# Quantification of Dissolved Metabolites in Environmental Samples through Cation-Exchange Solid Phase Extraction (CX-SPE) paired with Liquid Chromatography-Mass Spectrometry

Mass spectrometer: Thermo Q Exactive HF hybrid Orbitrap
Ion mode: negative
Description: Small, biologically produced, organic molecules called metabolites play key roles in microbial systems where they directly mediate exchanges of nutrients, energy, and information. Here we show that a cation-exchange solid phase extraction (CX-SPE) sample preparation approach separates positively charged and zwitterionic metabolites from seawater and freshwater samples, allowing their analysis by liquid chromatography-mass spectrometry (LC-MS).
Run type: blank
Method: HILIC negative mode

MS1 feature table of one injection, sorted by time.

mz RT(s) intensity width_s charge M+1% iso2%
93.017 899 4.0e4 16 - - -
214.080 900 2.9e5 418 - - -
260.874 900 2.1e5 28 - - -
92.049 900 2.0e5 467 - - -
300.866 900 1.2e5 18 - - -
212.016 900 7.3e4 20 - - -
226.073 900 3.9e4 8 - - -
215.068 900 3.7e4 18 - - -
472.802 900 3.6e4 8 - - -
240.880 901 4.4e4 25 - - -
82.960 901 3.9e4 59 - - -
61.005 902 5.2e4 23 - - -
93.019 902 4.9e4 9 - - -
212.018 903 7.8e4 54 - - -
241.084 903 4.7e4 36 - - -
115.014 903 4.7e4 16 - - -
232.084 904 4.4e4 32 - - -
154.965 904 4.2e4 11 - - -
164.035 904 4.0e4 9 - - -
119.043 904 3.5e4 12 - - -
224.906 905 2.6e5 48 - - -
366.838 905 5.1e4 21 - - -
95.975 905 3.9e4 32 - - -
61.115 906 1.3e5 5 - - -
119.060 906 9.4e4 50 - - -
286.912 906 5.4e4 33 - - -
229.084 908 5.3e4 77 - - -
179.057 909 6.9e4 14 - - -
232.925 910 1.6e5 52 - - -
173.957 910 1.4e5 70 - - -
61.002 910 7.3e4 10 - - -
155.946 910 6.4e4 61 - - -
134.864 910 4.6e4 40 - - -
176.057 910 4.4e4 26 - - -
84.990 910 3.6e4 44 - - -
208.934 911 1.5e5 44 - - -
124.001 912 4.0e4 52 - - -
158.055 912 3.7e4 5 - - -
264.899 913 1.6e5 71 - - -
89.013 913 1.2e5 28 - - -
